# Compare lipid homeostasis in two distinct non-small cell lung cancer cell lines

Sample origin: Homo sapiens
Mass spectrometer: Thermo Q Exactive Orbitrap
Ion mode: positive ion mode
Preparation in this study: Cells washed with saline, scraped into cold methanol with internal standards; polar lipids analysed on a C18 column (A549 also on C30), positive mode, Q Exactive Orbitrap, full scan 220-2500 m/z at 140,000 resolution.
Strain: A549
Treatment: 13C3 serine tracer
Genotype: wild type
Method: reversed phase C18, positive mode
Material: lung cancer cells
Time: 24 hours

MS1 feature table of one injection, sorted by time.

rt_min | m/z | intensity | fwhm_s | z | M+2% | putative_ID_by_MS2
13.19 | 1326.1972 | 4.7e6 | 26 | - | - |
13.20 | 758.2213 | 6.3e6 | 5 | 1 | 53 |
13.22 | 780.5897 | 1.9e7 | 7 | 1 | 18 | C45H83NO7P+
13.22 | 802.5721 | 5.5e6 | 6 | 1 | - |
13.23 | 369.3512 | 2.2e8 | 29 | 1 | 4 | C27H45+
13.23 | 673.5889 | 6.6e7 | 33 | 1 | 12 |
13.23 | 772.6208 | 1.5e7 | 7 | 1 | - | C44H87NO7P+
13.23 | 840.6469 | 1.0e7 | 16 | 1 | 16 |
13.23 | 689.5627 | 3.7e6 | 39 | 1 | 17 |
13.23 | 794.6035 | 3.2e6 | 7 | 1 | - |
13.24 | 1324.1903 | 9.1e6 | 26 | 1 | - |
13.24 | 808.6579 | 4.1e6 | 7 | - | - |
13.24 | 701.6188 | 4.1e6 | 304 | - | - |
13.24 | 902.8166 | 2.9e6 | 51 | - | - | TG 54:3, C57H104O6 [M+NH4]+
13.26 | 733.5885 | 3.5e6 | 10 | 1 | 11 |
13.29 | 828.6473 | 3.2e6 | 9 | 1 | 20 | C47H91NO8P+
13.30 | 787.6685 | 1.0e8 | 7 | 1 | 78 |
13.30 | 809.6502 | 2.5e7 | 7 | 1 | 77 |
13.30 | 798.5998 | 4.8e6 | 7 | 1 | 53 | C45H85NO8P+
13.32 | 774.6366 | 1.9e7 | 8 | 1 | 13 | C44H89NO7P+
13.33 | 796.6182 | 4.6e6 | 8 | 1 | - |
13.33 | 834.6693 | 3.8e6 | 6 | - | - |
13.37 | 813.6842 | 2.3e8 | 7 | 1 | 76 | SM 42:2;O2, C47H93N2O6P [M+H]+
13.39 | 835.6655 | 6.8e7 | 7 | 1 | 74 | C47H93N2NaO6P+
13.39 | 838.6748 | 2.3e7 | 7 | 1 | 5 |
13.39 | 866.6623 | 4.4e6 | 14 | 1 | 19 |
13.39 | 895.6286 | 3.8e6 | 8 | 1 | 30 |
13.39 | 917.6695 | 3.1e6 | 8 | 1 | 86 |
13.40 | 780.5896 | 1.1e7 | 7 | 1 | - | C45H83NO7P+
13.40 | 893.6243 | 3.3e6 | 9 | 1 | - |
13.40 | 802.5723 | 3.1e6 | 7 | 1 | - | C45H82NNaO7P+
13.43 | 790.6315 | 1.0e7 | 9 | 1 | 16 | PC 36:0, C44H88NO8P [M+H]+
13.49 | 591.4954 | 1.5e7 | 6 | 1 | 10 |
13.49 | 551.5029 | 1.4e7 | 6 | 1 | 9 |
13.49 | 313.2732 | 8.7e6 | 6 | 1 | 3 | C19H37O3+
13.49 | 586.5401 | 8.1e6 | 6 | 1 | 10 | DG 32:0, C35H68O5 [M+NH4]+
13.50 | 806.6055 | 2.9e6 | 8 | 1 | - |
13.52 | 774.6007 | 9.1e6 | 9 | 1 | 33 | C43H85NO8P+
13.58 | 746.3251 | 1.2e7 | 6 | 1 | 16 |
13.58 | 812.3545 | 5.7e6 | 6 | 1 | 12 |
13.59 | 725.3966 | 4.9e8 | 6 | 1 | 9 |
13.59 | 730.3509 | 1.3e8 | 6 | 1 | 8 |
13.59 | 816.6473 | 4.6e7 | 7 | 1 | 15 | PC 38:1, C46H90NO8P [M+H]+
13.59 | 838.6293 | 1.2e7 | 7 | 1 | - | C46H90NNaO8P+
13.59 | 824.6512 | 3.7e6 | 7 | 1 | - | PC O-40:4, C48H90NO7P [M+H]+
13.60 | 841.7056 | 3.2e6 | 7 | 1 | 15 |
13.60 | 840.6980 | 2.9e6 | 15 | - | - |
13.62 | 669.6288 | 1.4e7 | 6 | 1 | 11 |
13.63 | 800.6165 | 3.1e6 | 11 | - | - | C45H87NO8P+
13.65 | 789.6839 | 1.7e7 | 7 | 1 | 73 | SM 40:0;O2, C45H93N2O6P [M+H]+
13.65 | 811.6654 | 4.9e6 | 8 | 1 | - |
13.66 | 617.5110 | 2.1e7 | 7 | 1 | 10 |
13.66 | 612.5558 | 1.5e7 | 7 | 1 | 10 | DG 34:1, C37H70O5 [M+NH4]+
13.66 | 339.2889 | 4.8e6 | 7 | 1 | - |
13.68 | 577.5186 | 1.3e7 | 8 | 1 | 9 | C37H69O4+
13.72 | 831.6953 | 1.4e7 | 9 | 1 | 60 |
13.73 | 842.6630 | 1.3e7 | 10 | 1 | 17 | C48H92NO8P [M+H]+
13.73 | 837.6806 | 8.9e6 | 8 | 1 | 70 |
13.73 | 823.6662 | 6.3e6 | 8 | 1 | 69 |
13.73 | 864.6450 | 3.4e6 | 10 | 1 | - |
13.75 | 815.6986 | 2.8e7 | 8 | 1 | 66 | SM 42:1;O2, C47H95N2O6P [M+H]+
13.75 | 801.6845 | 2.0e7 | 8 | 1 | 76 |
13.75 | 782.6052 | 5.4e6 | 7 | 1 | 17 | C45H85NO7P+
13.79 | 850.6738 | 2.8e7 | 7 | 1 | 85 |
13.79 | 810.6818 | 1.9e7 | 7 | 1 | 85 | HexCer 42:2;O2, C48H91NO8 [M+H]+
13.79 | 828.6940 | 1.1e7 | 7 | 1 | 86 |
13.79 | 648.6285 | 3.9e6 | 7 | 1 | 76 | Cer 42:2;O2, C42H81NO3 [M+H]+
13.82 | 827.7012 | 4.7e6 | 9 | - | - |
13.85 | 638.5717 | 4.1e6 | 8 | 1 | 10 | DG 36:2, C39H72O5 [M+NH4]+
13.86 | 643.5271 | 4.6e6 | 9 | 1 | 11 |
13.99 | 758.6061 | 5.2e6 | 10 | 1 | - |
13.99 | 868.6797 | 3.4e6 | 17 | 1 | 18 | PC 42:3, C50H94NO8P [M+H]+
14.05 | 593.5979 | 5.7e6 | 7 | 1 | 10 |
14.07 | 836.6860 | 2.0e7 | 6 | - | - |
14.07 | 796.6938 | 7.3e6 | 6 | 1 | 14 |
14.07 | 812.6980 | 5.9e6 | 6 | 1 | - |
14.07 | 794.6870 | 4.6e6 | 6 | 1 | - |
14.08 | 834.6794 | 1.2e7 | 6 | 1 | - |
14.08 | 814.7046 | 1.0e7 | 6 | - | - |
14.17 | 815.7000 | 1.9e8 | 8 | 1 | 85 | C47H96N2O6P+
14.17 | 837.6812 | 6.6e7 | 8 | 1 | 84 |
14.17 | 840.6904 | 2.4e7 | 8 | 1 | - |
14.17 | 895.6398 | 5.2e6 | 9 | 1 | 94 |
14.17 | 919.6849 | 3.5e6 | 8 | 1 | 88 |
14.21 | 967.8796 | 1.1e7 | 7 | 1 | 25 |
14.24 | 863.6976 | 3.5e6 | 9 | 1 | 87 | C49H97N2O6P [M+Na]+
14.25 | 841.7166 | 9.7e6 | 9 | 1 | 84 | SM 44:2;O2, C49H97N2O6P [M+H]+
14.28 | 537.5238 | 3.4e6 | 6 | 1 | 10 |
14.30 | 577.5166 | 3.2e6 | 6 | 1 | - |
14.36 | 632.6250 | 7.8e6 | 6 | 1 | 11 |
14.36 | 672.6174 | 7.3e6 | 6 | 1 | 11 |
14.36 | 630.6183 | 4.5e6 | 6 | - | - |
14.36 | 670.6106 | 4.4e6 | 6 | - | - |
14.36 | 650.6356 | 3.6e6 | 7 | 1 | 11 |
14.36 | 631.6217 | 3.5e6 | 6 | - | - |
14.36 | 671.6142 | 3.3e6 | 7 | - | - |
14.40 | 614.5718 | 8.8e6 | 6 | 1 | 10 | DG 34:0, C37H72O5 [M+NH4]+
14.40 | 341.3047 | 4.5e6 | 8 | 1 | 4 |
14.40 | 313.2734 | 4.1e6 | 8 | 1 | - | C19H37O3+
14.41 | 619.5271 | 1.7e7 | 7 | 1 | 11 |
